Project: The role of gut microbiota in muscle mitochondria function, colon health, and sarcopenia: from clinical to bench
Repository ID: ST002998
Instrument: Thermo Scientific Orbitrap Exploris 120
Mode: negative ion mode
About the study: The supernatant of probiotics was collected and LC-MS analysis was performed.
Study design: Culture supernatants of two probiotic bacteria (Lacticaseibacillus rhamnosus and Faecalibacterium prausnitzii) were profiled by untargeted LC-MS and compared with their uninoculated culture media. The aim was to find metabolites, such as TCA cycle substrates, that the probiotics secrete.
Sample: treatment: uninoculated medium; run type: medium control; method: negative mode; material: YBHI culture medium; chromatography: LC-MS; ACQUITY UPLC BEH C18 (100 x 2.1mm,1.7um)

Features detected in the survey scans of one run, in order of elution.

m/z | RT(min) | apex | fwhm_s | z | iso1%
457.3 | 1.94 | 4.3e5 | 13 | - | -
121.0 | 1.94 | 3.6e5 | 19 | - | -
516.3 | 1.94 | 3.1e5 | 4 | - | -
642.4 | 1.94 | 3.0e5 | 3 | - | -
235.0 | 1.94 | 2.6e5 | 5 | - | -
733.4 | 1.94 | 2.4e5 | 5 | - | -
387.1 | 1.94 | 2.4e5 | 3 | - | -
702.4 | 1.94 | 2.3e5 | 3 | - | -
625.4 | 1.94 | 2.2e5 | 6 | - | -
245.1 | 1.95 | 2.4e6 | 6 | - | -
709.4 | 1.95 | 1.2e6 | 3 | - | -
417.2 | 1.95 | 1.0e6 | 3 | - | -
532.3 | 1.95 | 1.0e6 | 7 | 1 | 23
512.2 | 1.95 | 1.0e6 | 3 | - | -
667.4 | 1.95 | 6.5e5 | 3 | 1 | 50
657.4 | 1.95 | 5.9e5 | 3 | - | -
529.3 | 1.95 | 5.8e5 | 3 | - | -
729.4 | 1.95 | 5.3e5 | 3 | - | -
286.2 | 1.95 | 5.1e5 | 6 | - | -
490.2 | 1.95 | 4.2e5 | 4 | - | -
669.4 | 1.95 | 3.8e5 | 7 | - | -
414.2 | 1.95 | 3.2e5 | 9 | - | -
433.2 | 1.96 | 1.1e6 | 5 | 1 | 29
142.1 | 1.96 | 8.6e5 | 4 | - | -
148.0 | 1.96 | 7.6e5 | 3 | - | -
276.1 | 1.96 | 7.3e5 | 5 | - | -
291.1 | 1.96 | 6.8e5 | 5 | - | -
557.3 | 1.96 | 6.0e5 | 3 | - | -
294.1 | 1.96 | 6.0e5 | 4 | - | -
488.3 | 1.96 | 4.0e5 | 7 | - | -
481.3 | 1.97 | 2.6e6 | 2 | 1 | 30
350.2 | 1.97 | 2.2e6 | 5 | 1 | 14
584.4 | 1.97 | 1.8e6 | 3 | 1 | 28
542.4 | 1.97 | 1.0e6 | 3 | 1 | 32
420.2 | 1.97 | 1.0e6 | 2 | - | -
497.2 | 1.97 | 7.1e5 | 3 | 1 | 48
523.2 | 1.97 | 5.5e5 | 5 | 1 | 37
105.0 | 1.97 | 5.4e5 | 7 | - | -
451.2 | 1.97 | 4.2e5 | 3 | - | -
384.2 | 1.97 | 4.2e5 | 7 | - | -
